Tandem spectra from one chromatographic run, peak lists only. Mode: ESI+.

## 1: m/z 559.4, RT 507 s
Peak m/z | 159.8 | 167.4 | 222.9 | 272.9 | 290.9 | 314.1 | 324.9 | 326.9 | 368.8 | 380.8 | 399.5 | 432.9 | 437.2 | 444.9 | 446.8 | 454.9 | 486.8 | 499.1 | 511.9 | 512.8 | 515.1 | 519.4 | 520.3 | 523.5 | 537.2 | 541.1 | 542.1 | 549.9 | 556.3 | 557.4 | 559.1 | 559.4
RelativeIntensity | 5 | 5 | 13 | 9 | 20 | 29 | 36 | 33 | 46 | 24 | 53 | 36 | 32 | 48 | 23 | 24 | 37 | 25 | 30 | 26 | 31 | 55 | 53 | 51 | 23 | 28 | 29 | 31 | 39 | 24 | 23 | 100

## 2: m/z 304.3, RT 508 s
Peak m/z | 141.6 | 145.4 | 172.1 | 183.0 | 189.0 | 203.0 | 203.6 | 207.1 | 212.2 | 218.9 | 222.9 | 237.4 | 245.9 | 252.4 | 252.9 | 263.9 | 272.4 | 277.6 | 278.9 | 280.1 | 282.2 | 283.9 | 288.4 | 290.2 | 290.6 | 291.9 | 297.4 | 298.0 | 304.3
RelativeIntensity | 24 | 38 | 45 | 10 | 13 | 26 | 4 | 30 | 20 | 43 | 44 | 56 | 45 | 63 | 42 | 37 | 37 | 7 | 32 | 33 | 17 | 22 | 40 | 9 | 37 | 33 | 18 | 15 | 100

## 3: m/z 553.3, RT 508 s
Peak m/z | 142.3 | 153.0 | 163.1 | 171.8 | 221.3 | 229.1 | 271.0 | 288.9 | 339.9 | 341.2 | 350.9 | 378.8 | 380.9 | 387.2 | 415.8 | 458.8 | 484.5 | 487.8 | 491.1 | 493.7 | 515.8 | 516.7 | 521.1 | 526.0 | 531.1 | 534.1 | 550.6 | 551.4 | 551.6 | 553.3 | 553.6
RelativeIntensity | 19 | 16 | 4 | 4 | 5 | 22 | 20 | 26 | 29 | 21 | 26 | 18 | 25 | 27 | 35 | 7 | 30 | 21 | 24 | 9 | 12 | 16 | 21 | 25 | 18 | 3 | 41 | 23 | 21 | 100 | 8

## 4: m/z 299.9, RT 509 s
Peak m/z | 109.9 | 116.9 | 212.9 | 215.6 | 218.0 | 220.9 | 230.9 | 233.1 | 236.9 | 241.9 | 242.0 | 248.9 | 251.5 | 251.9 | 255.7 | 255.9 | 258.3 | 258.9 | 259.9 | 266.8 | 266.9 | 268.9 | 269.0 | 269.1 | 276.9 | 277.1 | 277.1 | 277.9 | 279.1 | 281.9 | 284.2 | 287.0 | 291.4 | 298.2 | 300.2 | 300.3
RelativeIntensity | 43 | 18 | 35 | 24 | 38 | 37 | 43 | 45 | 51 | 41 | 52 | 91 | 58 | 56 | 36 | 20 | 37 | 100 | 36 | 40 | 30 | 28 | 43 | 66 | 25 | 48 | 31 | 36 | 48 | 66 | 52 | 40 | 38 | 40 | 31 | 43

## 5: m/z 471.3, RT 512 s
Peak m/z | 200.1 | 236.0 | 247.9 | 254.5 | 264.9 | 282.3 | 301.9 | 304.9 | 307.1 | 313.2 | 317.9 | 318.9 | 329.9 | 336.2 | 363.2 | 378.9 | 388.6 | 392.4 | 394.2 | 405.2 | 409.8 | 411.1 | 412.9 | 416.0 | 418.8 | 429.2 | 430.2 | 430.4 | 437.9 | 439.2 | 444.0 | 446.9 | 449.5 | 468.8 | 471.3 | 471.4
RelativeIntensity | 36 | 26 | 40 | 40 | 50 | 26 | 29 | 32 | 31 | 34 | 34 | 29 | 52 | 31 | 26 | 32 | 45 | 42 | 23 | 36 | 32 | 33 | 29 | 40 | 25 | 33 | 29 | 31 | 32 | 25 | 24 | 29 | 38 | 27 | 100 | 76

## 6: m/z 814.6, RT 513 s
Peak m/z | 183.8 | 184.1 | 186.1 | 190.2 | 340.3 | 345.5 | 484.8 | 529.7 | 553.2 | 585.3 | 589.8 | 621.7 | 639.4 | 645.6 | 654.7 | 662.7 | 682.9 | 701.5 | 702.7 | 714.7 | 714.7 | 719.7 | 726.3 | 750.7 | 764.9 | 766.7 | 777.6 | 801.7 | 814.6
RelativeIntensity | 38 | 100 | 38 | 43 | 38 | 9 | 30 | 13 | 15 | 41 | 35 | 22 | 43 | 24 | 36 | 30 | 29 | 38 | 28 | 24 | 35 | 25 | 35 | 12 | 17 | 28 | 20 | 11 | 24

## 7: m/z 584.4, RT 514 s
Peak m/z | 279.2 | 315.5 | 369.9 | 386.8 | 450.3 | 459.3 | 459.3 | 471.8 | 472.2 | 472.3 | 482.3 | 490.8 | 494.8 | 497.8 | 500.3 | 509.8 | 525.1 | 525.3 | 526.8 | 527.3 | 528.4 | 528.8 | 537.1 | 542.7 | 543.8 | 548.3 | 552.7 | 564.8 | 565.7 | 584.0 | 584.4
RelativeIntensity | 30 | 5 | 20 | 15 | 36 | 28 | 27 | 22 | 39 | 27 | 23 | 20 | 25 | 33 | 34 | 28 | 23 | 22 | 33 | 20 | 7 | 13 | 22 | 20 | 22 | 27 | 19 | 29 | 25 | 26 | 100

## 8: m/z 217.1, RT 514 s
Peak m/z | 136.9 | 140.9 | 146.9 | 162.9 | 165.0 | 165.4 | 174.1 | 174.8 | 175.0 | 175.9 | 178.9 | 184.9 | 186.7 | 189.1 | 190.6 | 193.0 | 193.8 | 194.3 | 194.4 | 200.9 | 200.9 | 201.9 | 204.9 | 208.1 | 208.4 | 214.5 | 217.1
RelativeIntensity | 30 | 38 | 32 | 36 | 31 | 42 | 23 | 22 | 35 | 25 | 21 | 35 | 12 | 44 | 28 | 35 | 9 | 11 | 35 | 33 | 46 | 35 | 27 | 39 | 50 | 29 | 100

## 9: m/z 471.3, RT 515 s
Peak m/z | 97.7 | 159.6 | 171.0 | 248.0 | 317.2 | 323.2 | 333.0 | 333.3 | 340.8 | 341.2 | 351.1 | 358.9 | 368.2 | 369.2 | 382.9 | 389.9 | 394.3 | 397.2 | 398.8 | 402.8 | 403.2 | 406.8 | 407.6 | 414.2 | 417.3 | 422.9 | 423.2 | 425.8 | 428.8 | 431.6 | 437.3 | 447.8 | 465.9 | 469.3 | 469.4 | 471.3
RelativeIntensity | 38 | 27 | 42 | 28 | 5 | 25 | 14 | 27 | 29 | 10 | 41 | 27 | 39 | 45 | 41 | 22 | 27 | 33 | 31 | 42 | 10 | 20 | 26 | 27 | 22 | 34 | 26 | 38 | 25 | 16 | 51 | 26 | 36 | 36 | 36 | 100

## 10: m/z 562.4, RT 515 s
Peak m/z | 266.2 | 296.9 | 299.8 | 344.6 | 357.9 | 457.6 | 458.8 | 461.8 | 466.4 | 480.8 | 482.3 | 496.8 | 499.8 | 500.8 | 503.5 | 503.6 | 504.0 | 504.7 | 509.8 | 516.9 | 517.8 | 520.8 | 531.8 | 538.8 | 539.6 | 542.6 | 559.4 | 560.3 | 560.4 | 560.4 | 560.5 | 562.3 | 562.4 | 562.4 | 562.4
RelativeIntensity | 21 | 36 | 8 | 5 | 33 | 24 | 27 | 21 | 33 | 27 | 35 | 20 | 18 | 9 | 6 | 21 | 18 | 17 | 11 | 30 | 31 | 31 | 28 | 34 | 8 | 7 | 84 | 44 | 57 | 27 | 20 | 24 | 100 | 22 | 47

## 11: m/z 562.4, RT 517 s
Peak m/z | 222.9 | 283.9 | 311.3 | 313.2 | 354.9 | 371.2 | 423.3 | 475.3 | 480.8 | 495.8 | 496.6 | 496.8 | 500.7 | 500.8 | 503.8 | 504.8 | 506.8 | 514.8 | 515.8 | 515.8 | 519.9 | 521.3 | 529.0 | 529.8 | 530.1 | 555.7 | 557.7 | 558.4 | 559.4 | 559.8 | 559.9 | 560.3 | 560.4 | 562.3 | 562.4 | 562.6
RelativeIntensity | 27 | 33 | 26 | 20 | 24 | 22 | 30 | 26 | 18 | 28 | 33 | 26 | 18 | 21 | 15 | 29 | 18 | 18 | 27 | 22 | 24 | 28 | 18 | 22 | 22 | 19 | 22 | 23 | 23 | 28 | 32 | 16 | 38 | 16 | 100 | 22

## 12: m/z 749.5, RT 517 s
Peak m/z | 118.7 | 400.4 | 428.8 | 447.0 | 447.3 | 448.9 | 454.4 | 462.4 | 465.8 | 513.3 | 522.8 | 570.0 | 646.7 | 655.2 | 655.7 | 665.0 | 665.2 | 681.7 | 693.1 | 708.1 | 728.5 | 749.5 | 749.7
RelativeIntensity | 2 | 14 | 24 | 16 | 4 | 18 | 11 | 13 | 11 | 12 | 13 | 16 | 19 | 13 | 6 | 10 | 19 | 6 | 3 | 17 | 9 | 100 | 12

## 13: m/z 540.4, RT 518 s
Peak m/z | 156.1 | 233.1 | 239.2 | 282.9 | 301.1 | 315.3 | 315.8 | 350.9 | 352.9 | 385.5 | 397.3 | 398.9 | 420.8 | 432.8 | 449.8 | 456.8 | 460.5 | 464.9 | 464.9 | 465.3 | 478.3 | 494.8 | 495.8 | 496.8 | 500.3 | 501.0 | 501.1 | 502.3 | 507.5 | 507.6 | 510.5 | 523.8 | 524.5 | 538.4 | 540.1 | 540.4
RelativeIntensity | 28 | 27 | 26 | 19 | 12 | 23 | 22 | 33 | 15 | 24 | 24 | 32 | 24 | 33 | 25 | 26 | 41 | 21 | 24 | 21 | 26 | 17 | 15 | 28 | 46 | 23 | 22 | 26 | 30 | 34 | 15 | 26 | 18 | 28 | 13 | 100

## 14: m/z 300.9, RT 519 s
Peak m/z | 114.6 | 150.5 | 202.9 | 203.0 | 203.1 | 212.9 | 213.9 | 214.9 | 217.4 | 220.9 | 226.7 | 232.9 | 234.9 | 236.9 | 248.9 | 249.1 | 249.9 | 252.9 | 252.9 | 257.7 | 258.9 | 260.3 | 263.9 | 264.9 | 277.0 | 278.9 | 282.9 | 284.1 | 298.9 | 299.2 | 300.9 | 301.2
RelativeIntensity | 58 | 7 | 51 | 50 | 47 | 100 | 49 | 21 | 63 | 19 | 6 | 37 | 44 | 56 | 51 | 33 | 38 | 51 | 41 | 57 | 33 | 43 | 49 | 48 | 28 | 34 | 33 | 56 | 34 | 29 | 12 | 42

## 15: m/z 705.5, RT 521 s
Peak m/z | 134.0 | 163.9 | 251.1 | 349.9 | 362.9 | 426.8 | 428.8 | 432.8 | 458.8 | 488.8 | 509.8 | 547.8 | 548.1 | 550.8 | 569.2 | 586.8 | 588.1 | 592.8 | 638.6 | 641.0 | 642.2 | 647.0 | 647.3 | 648.7 | 653.7 | 657.2 | 658.8 | 659.7 | 660.7 | 666.8 | 695.7 | 703.5 | 705.3 | 705.4 | 705.5 | 705.7
RelativeIntensity | 24 | 16 | 16 | 16 | 16 | 19 | 22 | 30 | 24 | 21 | 14 | 22 | 8 | 17 | 19 | 21 | 10 | 17 | 7 | 28 | 14 | 13 | 12 | 24 | 31 | 13 | 19 | 25 | 19 | 28 | 7 | 16 | 16 | 18 | 100 | 7

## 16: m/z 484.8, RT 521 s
Peak m/z | 165.9 | 227.2 | 279.9 | 287.0 | 300.9 | 302.0 | 331.2 | 349.2 | 359.9 | 368.9 | 370.9 | 371.9 | 371.9 | 375.8 | 383.2 | 386.9 | 391.1 | 392.8 | 399.2 | 405.8 | 418.9 | 419.2 | 420.0 | 421.0 | 428.9 | 429.5 | 437.2 | 437.2 | 442.2 | 442.3 | 453.0 | 458.7 | 462.8 | 464.9 | 465.9 | 469.2
RelativeIntensity | 46 | 34 | 26 | 46 | 21 | 37 | 27 | 38 | 27 | 23 | 38 | 36 | 28 | 38 | 44 | 26 | 35 | 22 | 41 | 32 | 37 | 28 | 26 | 27 | 100 | 37 | 27 | 30 | 38 | 28 | 44 | 32 | 21 | 33 | 31 | 28

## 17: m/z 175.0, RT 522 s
Peak m/z | 111.0 | 113.9 | 128.0 | 135.5 | 135.9 | 140.0 | 142.5 | 144.0 | 146.1 | 149.0 | 153.1 | 154.0 | 155.0 | 156.0 | 157.0 | 158.0 | 161.0 | 170.0 | 173.1 | 173.1 | 175.0 | 175.1
RelativeIntensity | 14 | 34 | 36 | 48 | 37 | 28 | 50 | 36 | 39 | 5 | 43 | 27 | 22 | 38 | 37 | 37 | 31 | 35 | 7 | 26 | 100 | 26

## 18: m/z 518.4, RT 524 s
Peak m/z | 232.9 | 294.0 | 299.2 | 327.8 | 353.2 | 373.2 | 387.2 | 392.9 | 401.2 | 406.8 | 406.9 | 414.8 | 433.8 | 438.5 | 438.8 | 438.9 | 442.8 | 443.5 | 445.1 | 451.5 | 458.3 | 465.3 | 474.8 | 488.8 | 493.3 | 495.8 | 497.8 | 498.0 | 507.5 | 508.0 | 515.3 | 515.4 | 515.4 | 516.4 | 516.4 | 518.3
RelativeIntensity | 30 | 21 | 19 | 26 | 28 | 24 | 34 | 24 | 23 | 20 | 20 | 23 | 23 | 25 | 21 | 26 | 23 | 37 | 19 | 21 | 27 | 30 | 21 | 25 | 32 | 25 | 18 | 20 | 37 | 30 | 28 | 45 | 26 | 23 | 23 | 100

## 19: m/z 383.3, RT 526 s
Peak m/z | 119.8 | 186.9 | 221.1 | 225.1 | 286.9 | 288.9 | 294.9 | 295.2 | 296.9 | 305.0 | 312.9 | 313.2 | 314.2 | 324.3 | 325.1 | 328.4 | 330.8 | 330.9 | 331.2 | 331.4 | 332.2 | 333.9 | 338.1 | 340.9 | 344.2 | 345.2 | 345.8 | 354.9 | 354.9 | 355.8 | 360.3 | 362.9 | 380.6 | 381.1 | 383.3 | 383.3
RelativeIntensity | 29 | 34 | 20 | 16 | 19 | 35 | 20 | 23 | 29 | 29 | 35 | 54 | 27 | 39 | 32 | 29 | 16 | 31 | 54 | 27 | 11 | 33 | 38 | 34 | 30 | 32 | 45 | 32 | 32 | 26 | 26 | 17 | 17 | 23 | 100 | 51

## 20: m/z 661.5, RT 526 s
Peak m/z | 108.9 | 251.7 | 301.2 | 339.3 | 341.2 | 360.8 | 401.1 | 402.2 | 424.3 | 483.8 | 502.9 | 526.5 | 536.8 | 545.2 | 588.7 | 597.8 | 600.4 | 612.8 | 614.5 | 615.1 | 619.7 | 624.9 | 633.7 | 636.1 | 641.1 | 642.7 | 644.7 | 646.7 | 648.4 | 658.4 | 658.4 | 661.3 | 661.4 | 661.4 | 661.5 | 661.5
RelativeIntensity | 18 | 13 | 29 | 21 | 19 | 22 | 18 | 26 | 22 | 16 | 17 | 13 | 20 | 19 | 16 | 22 | 18 | 28 | 16 | 23 | 20 | 15 | 17 | 14 | 15 | 23 | 21 | 19 | 20 | 14 | 14 | 18 | 15 | 100 | 46 | 13

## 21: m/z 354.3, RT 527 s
Peak m/z | 117.8 | 139.8 | 155.1 | 193.9 | 205.3 | 206.2 | 220.9 | 225.1 | 240.9 | 281.9 | 295.2 | 302.1 | 303.6 | 305.3 | 308.9 | 311.1 | 313.2 | 313.3 | 314.2 | 314.2 | 315.2 | 315.9 | 322.3 | 323.0 | 323.3 | 324.3 | 331.2 | 331.8 | 332.0 | 332.2 | 332.3 | 333.2 | 334.0 | 352.1 | 354.3 | 354.3
RelativeIntensity | 24 | 19 | 36 | 24 | 29 | 36 | 20 | 22 | 28 | 39 | 100 | 35 | 32 | 25 | 26 | 40 | 54 | 34 | 30 | 24 | 21 | 32 | 63 | 33 | 29 | 27 | 64 | 34 | 22 | 50 | 37 | 40 | 29 | 33 | 20 | 26

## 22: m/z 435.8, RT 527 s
Peak m/z | 121.0 | 121.4 | 140.9 | 212.9 | 213.1 | 234.9 | 248.9 | 293.2 | 295.2 | 296.2 | 303.2 | 306.3 | 314.2 | 314.2 | 324.9 | 331.2 | 332.2 | 337.2 | 354.3 | 368.0 | 372.2 | 387.9 | 388.9 | 390.8 | 396.0 | 396.2 | 396.4 | 397.2 | 398.8 | 412.3 | 413.2 | 415.2 | 417.2 | 418.2 | 418.8 | 433.2
RelativeIntensity | 40 | 43 | 37 | 53 | 34 | 48 | 38 | 38 | 73 | 62 | 36 | 50 | 50 | 35 | 38 | 100 | 34 | 36 | 51 | 63 | 52 | 45 | 49 | 36 | 38 | 36 | 46 | 58 | 57 | 36 | 37 | 48 | 43 | 41 | 53 | 45

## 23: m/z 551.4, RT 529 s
Peak m/z | 109.1 | 257.2 | 259.3 | 281.1 | 287.8 | 291.4 | 294.2 | 295.2 | 296.2 | 297.9 | 303.2 | 303.7 | 313.2 | 313.2 | 313.4 | 314.2 | 331.2 | 332.2 | 400.2 | 403.2 | 405.4 | 409.7 | 412.8 | 413.3 | 415.2 | 422.4 | 426.8 | 490.3 | 503.4 | 509.2 | 532.8 | 537.0 | 549.3 | 551.4 | 551.4 | 551.6
RelativeIntensity | 35 | 42 | 36 | 52 | 35 | 37 | 39 | 56 | 31 | 33 | 37 | 37 | 89 | 31 | 31 | 30 | 100 | 37 | 33 | 35 | 31 | 31 | 34 | 31 | 34 | 51 | 39 | 49 | 35 | 36 | 31 | 43 | 31 | 40 | 56 | 31

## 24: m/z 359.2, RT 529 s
Peak m/z | 183.1 | 200.6 | 203.9 | 213.1 | 220.9 | 235.1 | 263.0 | 272.9 | 280.2 | 288.9 | 292.9 | 295.2 | 296.2 | 297.5 | 299.9 | 302.2 | 302.9 | 307.2 | 309.1 | 313.1 | 313.2 | 315.1 | 315.8 | 322.1 | 322.7 | 327.2 | 331.1 | 331.2 | 332.2 | 333.3 | 335.2 | 353.1 | 357.1 | 357.2 | 359.1 | 359.3
RelativeIntensity | 36 | 42 | 41 | 37 | 29 | 28 | 45 | 49 | 45 | 47 | 31 | 77 | 33 | 28 | 39 | 34 | 47 | 43 | 50 | 32 | 100 | 39 | 39 | 46 | 31 | 40 | 33 | 43 | 41 | 39 | 30 | 42 | 46 | 35 | 41 | 30

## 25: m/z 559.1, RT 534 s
Peak m/z | 205.1 | 213.1 | 284.9 | 366.9 | 368.8 | 371.9 | 386.4 | 403.2 | 416.0 | 418.9 | 419.8 | 424.9 | 436.3 | 436.8 | 456.8 | 457.8 | 466.8 | 489.9 | 492.8 | 496.8 | 508.8 | 513.1 | 513.8 | 514.8 | 515.8 | 517.8 | 517.8 | 519.3 | 521.2 | 521.6 | 554.3 | 557.2 | 558.8 | 559.1 | 559.3 | 559.4
RelativeIntensity | 24 | 22 | 17 | 17 | 14 | 13 | 20 | 12 | 14 | 18 | 21 | 24 | 28 | 23 | 16 | 14 | 15 | 15 | 16 | 17 | 23 | 18 | 19 | 14 | 15 | 16 | 14 | 21 | 17 | 21 | 19 | 14 | 17 | 100 | 21 | 25

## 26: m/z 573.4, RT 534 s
Peak m/z | 211.9 | 233.4 | 313.2 | 324.8 | 342.4 | 377.2 | 378.8 | 408.9 | 447.3 | 452.8 | 476.8 | 484.8 | 486.8 | 499.0 | 503.3 | 508.8 | 512.8 | 513.1 | 528.7 | 528.8 | 534.1 | 545.6 | 547.1 | 549.5 | 570.3 | 570.4 | 570.5 | 573.4
RelativeIntensity | 28 | 19 | 22 | 14 | 26 | 24 | 30 | 39 | 30 | 19 | 18 | 20 | 20 | 30 | 26 | 25 | 36 | 22 | 7 | 20 | 25 | 13 | 7 | 12 | 24 | 21 | 16 | 100

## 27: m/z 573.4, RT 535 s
Peak m/z | 144.1 | 220.9 | 320.9 | 324.9 | 339.9 | 356.5 | 370.9 | 377.2 | 379.8 | 390.3 | 390.8 | 392.9 | 404.3 | 421.2 | 436.0 | 438.2 | 462.8 | 478.9 | 483.2 | 488.8 | 494.7 | 494.8 | 503.8 | 509.8 | 526.8 | 527.4 | 528.1 | 528.8 | 529.8 | 533.2 | 535.6 | 548.8 | 564.4 | 566.4 | 569.8 | 573.4
RelativeIntensity | 17 | 12 | 11 | 12 | 19 | 16 | 10 | 13 | 14 | 18 | 13 | 10 | 10 | 14 | 11 | 13 | 14 | 9 | 15 | 11 | 11 | 17 | 15 | 9 | 15 | 10 | 14 | 12 | 21 | 11 | 12 | 10 | 13 | 11 | 14 | 100

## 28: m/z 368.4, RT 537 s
Peak m/z | 178.6 | 211.9 | 212.9 | 218.9 | 251.1 | 253.5 | 290.9 | 294.9 | 301.2 | 303.4 | 306.5 | 316.8 | 319.1 | 321.2 | 322.2 | 323.2 | 326.2 | 334.1 | 339.2 | 340.2 | 340.3 | 341.2 | 342.2 | 343.2 | 343.9 | 344.6 | 353.4 | 355.0 | 355.1 | 357.2 | 357.3 | 359.8 | 365.2 | 366.3 | 368.3 | 368.4
RelativeIntensity | 24 | 20 | 20 | 21 | 35 | 21 | 26 | 23 | 32 | 29 | 19 | 25 | 17 | 46 | 23 | 18 | 23 | 16 | 100 | 21 | 23 | 15 | 23 | 19 | 20 | 33 | 16 | 33 | 19 | 19 | 21 | 29 | 23 | 21 | 21 | 66

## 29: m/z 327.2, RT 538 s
Peak m/z | 180.9 | 194.9 | 203.0 | 232.9 | 243.9 | 245.9 | 248.2 | 263.9 | 265.3 | 266.3 | 267.1 | 268.9 | 270.5 | 275.6 | 279.9 | 280.3 | 281.0 | 285.3 | 292.8 | 300.1 | 302.1 | 302.1 | 304.3 | 304.9 | 306.2 | 309.3 | 313.2 | 313.9 | 315.1 | 318.2 | 325.2 | 325.3 | 325.3 | 327.2 | 327.4 | 327.4
RelativeIntensity | 9 | 12 | 8 | 9 | 15 | 11 | 11 | 10 | 15 | 12 | 16 | 12 | 8 | 14 | 14 | 6 | 12 | 10 | 10 | 9 | 9 | 8 | 5 | 8 | 12 | 12 | 12 | 12 | 16 | 14 | 14 | 17 | 13 | 100 | 9 | 3

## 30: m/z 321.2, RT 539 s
Peak m/z | 118.1 | 123.1 | 129.1 | 137.1 | 165.2 | 167.1 | 177.2 | 181.1 | 181.2 | 187.1 | 190.1 | 195.2 | 198.8 | 200.8 | 202.1 | 210.8 | 217.1 | 251.1 | 255.7 | 262.4 | 265.3 | 266.3 | 283.0 | 283.1 | 283.2 | 283.3 | 284.2 | 287.3 | 290.9 | 294.4 | 298.9 | 304.9 | 319.2 | 319.3 | 321.0 | 321.2
RelativeIntensity | 23 | 34 | 25 | 21 | 23 | 30 | 25 | 26 | 20 | 24 | 33 | 21 | 30 | 20 | 20 | 26 | 24 | 26 | 28 | 33 | 32 | 38 | 36 | 25 | 25 | 36 | 30 | 19 | 29 | 25 | 36 | 31 | 27 | 27 | 23 | 100

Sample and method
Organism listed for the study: Montastraea annularis
MS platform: maXis
Method: maXis
Project: M annularis microbial community isolates
